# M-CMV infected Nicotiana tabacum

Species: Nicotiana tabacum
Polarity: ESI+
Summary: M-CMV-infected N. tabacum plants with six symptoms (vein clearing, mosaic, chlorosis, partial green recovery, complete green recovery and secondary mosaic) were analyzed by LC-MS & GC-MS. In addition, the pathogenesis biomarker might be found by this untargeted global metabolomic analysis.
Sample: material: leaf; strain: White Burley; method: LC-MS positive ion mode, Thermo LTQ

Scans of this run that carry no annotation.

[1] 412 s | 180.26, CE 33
>30%: [132.99 134.02 162.97]
10-30%: [134.92 162.07]
<10%: [131.84 151.07 161.01]

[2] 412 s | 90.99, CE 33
>30%: [89.92]
10-30%: [90.86]

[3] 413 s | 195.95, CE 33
>30%: [163.21 163.88]
<10%: [177.02 177.93 178.98 181.92]

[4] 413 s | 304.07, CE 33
>30%: [286.36 286.98]
10-30%: [199.02]

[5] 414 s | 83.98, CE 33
>30%: [83.90]

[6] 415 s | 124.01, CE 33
>30%: [107.01 123.93]
<10%: [67.78 106.10]

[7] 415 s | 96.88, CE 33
>30%: [96.81]
<10%: [78.81]

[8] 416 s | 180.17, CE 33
>30%: [133.00 134.00 162.87]
10-30%: [132.28 135.06]
<10%: [146.95 151.01 160.95]

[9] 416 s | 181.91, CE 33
>30%: [133.07 134.08 135.01]
<10%: [136.03 148.98 161.98 163.20 164.08]

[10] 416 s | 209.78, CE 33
>30%: [178.00]
10-30%: [192.91]
<10%: [134.07 135.02 162.91 163.90 190.94 191.98 195.96]

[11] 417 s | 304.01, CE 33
>30%: [286.84]
10-30%: [198.99]

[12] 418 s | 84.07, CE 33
>30%: [83.85]
<10%: [73.96]

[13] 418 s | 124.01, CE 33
>30%: [106.91 123.90]
<10%: [67.78 106.04]

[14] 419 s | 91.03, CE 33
>30%: [89.89]
10-30%: [90.83]

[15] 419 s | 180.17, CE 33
>30%: [132.99 133.94 162.97]
10-30%: [134.96 161.90]
<10%: [132.07 146.85 151.15 160.85 180.11]

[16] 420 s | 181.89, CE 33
>30%: [133.01 133.98 134.99]
10-30%: [163.98]
<10%: [136.11 148.94 161.92 163.09]

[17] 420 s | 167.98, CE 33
>30%: [149.91 150.92]
10-30%: [120.91 122.02 139.01 140.06 148.97]
<10%: [84.94 122.87 131.03 131.99 135.08 135.98 168.14]

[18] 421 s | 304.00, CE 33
>30%: [286.96]
10-30%: [199.07 286.21]

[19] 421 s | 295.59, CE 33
>30%: [262.96 277.03 278.08 280.73]
10-30%: [249.05 260.14 263.89 279.28 282.06 295.46]
<10%: [234.94 250.10 266.96 268.18]

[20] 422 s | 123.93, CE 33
>30%: [106.83 123.96]
<10%: [67.86]

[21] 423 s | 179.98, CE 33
>30%: [133.02 134.09 163.06]
10-30%: [132.07 135.01 160.99 162.05]
<10%: [122.92 146.98 150.94 152.01 180.11]

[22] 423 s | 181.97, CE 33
>30%: [133.09 134.08 135.03]
10-30%: [164.00]
<10%: [136.06 162.05 163.25 164.99]

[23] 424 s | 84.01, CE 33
>30%: [83.88]
<10%: [83.03]

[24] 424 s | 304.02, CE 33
>30%: [286.80]
10-30%: [199.04]
<10%: [285.36]

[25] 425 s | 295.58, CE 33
>30%: [262.93 276.91 277.80 280.78]
10-30%: [278.51 279.15 295.65]
<10%: [211.80 221.10 235.27 249.93 259.10 266.77 267.99]

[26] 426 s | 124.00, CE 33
>30%: [106.99 123.91]
<10%: [67.95 106.18]

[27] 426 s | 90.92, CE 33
>30%: [91.04]
<10%: [61.98]

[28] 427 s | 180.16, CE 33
>30%: [132.99 134.03 135.02 162.92]
10-30%: [162.00]
<10%: [131.93 146.95 151.03 160.88 180.08]

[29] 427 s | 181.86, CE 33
>30%: [133.02 133.99 134.94]
10-30%: [163.90]
<10%: [135.99 161.96 163.06 165.00]

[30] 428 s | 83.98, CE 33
>30%: [83.89]
<10%: [83.11]

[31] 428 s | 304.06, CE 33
>30%: [286.80]
10-30%: [199.08 286.14]

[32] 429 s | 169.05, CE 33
>30%: [140.99 151.07]
10-30%: [140.03 150.01 152.09]
<10%: [122.04 123.08]

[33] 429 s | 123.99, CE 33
>30%: [106.98 123.93]
<10%: [67.92]

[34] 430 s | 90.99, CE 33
>30%: [89.97]
10-30%: [91.02]

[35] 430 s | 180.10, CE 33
>30%: [133.06 134.06 163.06]
10-30%: [135.01 161.02 161.98]
<10%: [122.94 132.16 150.99 152.00 179.98]

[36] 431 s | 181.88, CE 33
>30%: [133.10 134.08 135.07]
10-30%: [163.23 163.92]
<10%: [135.99 162.11 165.17]

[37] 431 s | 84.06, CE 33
>30%: [83.89]

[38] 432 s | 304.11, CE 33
>30%: [286.85]
10-30%: [199.15]

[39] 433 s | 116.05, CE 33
>30%: [83.88 115.90]
<10%: [86.89 87.99 96.99 98.89]

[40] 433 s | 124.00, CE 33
>30%: [106.96 123.87]
<10%: [67.84 106.15]

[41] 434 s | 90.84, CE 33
>30%: [90.97]
<10%: [72.90]

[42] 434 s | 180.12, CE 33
>30%: [132.99 133.98 163.02]
10-30%: [134.95 160.87 161.84]
<10%: [122.94 131.88 136.10 146.92 151.14 152.10 180.05]

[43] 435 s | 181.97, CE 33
>30%: [132.97 133.99 135.06 163.84]
<10%: [135.95 161.98 163.11 165.03]

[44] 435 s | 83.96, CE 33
>30%: [83.77]
<10%: [82.88]

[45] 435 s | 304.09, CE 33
>30%: [286.76]
10-30%: [199.04]
<10%: [285.46]

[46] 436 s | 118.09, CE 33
>30%: [117.94]
<10%: [71.89 72.89 73.96 74.90 83.92 84.91 89.01 98.96 99.98 101.05]

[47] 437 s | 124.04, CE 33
>30%: [107.05 123.95]
10-30%: [106.45]
<10%: [67.88]

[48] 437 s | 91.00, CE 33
>30%: [90.90]
10-30%: [72.98]
<10%: [61.90 73.94]

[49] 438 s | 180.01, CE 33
>30%: [133.04 134.04 163.02]
10-30%: [132.03 135.00 160.93 161.97]
<10%: [122.99 146.86 151.02 152.05 180.03]

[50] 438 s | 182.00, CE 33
>30%: [132.92 133.93 135.02 163.87]
<10%: [135.95 161.89 163.02 164.91]

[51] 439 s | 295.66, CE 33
>30%: [248.97 263.07 276.79 277.39 278.04 279.09 280.85]
10-30%: [211.75 220.95 250.20 259.16 266.95 268.79 281.92]

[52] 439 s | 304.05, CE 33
>30%: [287.01]
10-30%: [199.07 286.28]

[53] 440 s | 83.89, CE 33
>30%: [83.90]

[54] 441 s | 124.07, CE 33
>30%: [106.89 123.94]
<10%: [67.95]

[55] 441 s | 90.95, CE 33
>30%: [91.00]
<10%: [72.87]

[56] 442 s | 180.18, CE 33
>30%: [132.96 134.04 163.08]
10-30%: [134.98 161.05 162.08]
<10%: [151.01 151.95]

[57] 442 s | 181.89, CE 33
>30%: [132.88 133.94 135.00]
10-30%: [163.88]
<10%: [135.90 161.96 163.12 165.02]

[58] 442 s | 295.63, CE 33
>30%: [263.04 277.03 278.05 280.85]
10-30%: [149.01 211.97 248.95 250.05 259.28 264.17 295.90]
<10%: [150.02 260.43 279.14]

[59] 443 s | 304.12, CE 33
>30%: [286.76]
10-30%: [199.08]
<10%: [285.86]

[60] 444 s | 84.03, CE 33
>30%: [83.95]
<10%: [83.09]

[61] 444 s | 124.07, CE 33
>30%: [106.98 123.85]
<10%: [67.95]

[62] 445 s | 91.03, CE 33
>30%: [90.95]
<10%: [72.99 73.94]

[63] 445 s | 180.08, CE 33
>30%: [132.96 133.97 163.01]
10-30%: [135.06 160.93 162.01]
<10%: [132.03 150.96 151.93 180.12]

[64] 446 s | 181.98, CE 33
>30%: [132.99 133.98 135.06 163.95]
10-30%: [163.32]
<10%: [135.97 165.06]

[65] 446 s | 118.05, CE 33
>30%: [117.87]
<10%: [71.85 73.98 74.91 84.00 84.93 88.96 89.98 98.98 99.92 101.01]

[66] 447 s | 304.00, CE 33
>30%: [286.98]
10-30%: [199.10 286.31]
<10%: [110.96 285.24]

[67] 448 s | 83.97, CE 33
>30%: [83.90]
<10%: [83.01]

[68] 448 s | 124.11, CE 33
>30%: [106.90 123.93]
<10%: [67.94]

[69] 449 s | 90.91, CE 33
>30%: [90.93]
<10%: [61.98 71.92]

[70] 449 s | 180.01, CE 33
>30%: [132.95 134.02 162.09 163.03]
10-30%: [132.08 134.94 160.95]
<10%: [122.93 146.91 151.04 152.13 180.11]

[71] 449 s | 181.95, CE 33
>30%: [133.07 134.04 135.00 163.80]
<10%: [136.07 161.92 164.98]

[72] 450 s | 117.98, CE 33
>30%: [117.93]
<10%: [71.79 74.07 74.88 84.87 88.90 98.86 99.93 101.01]
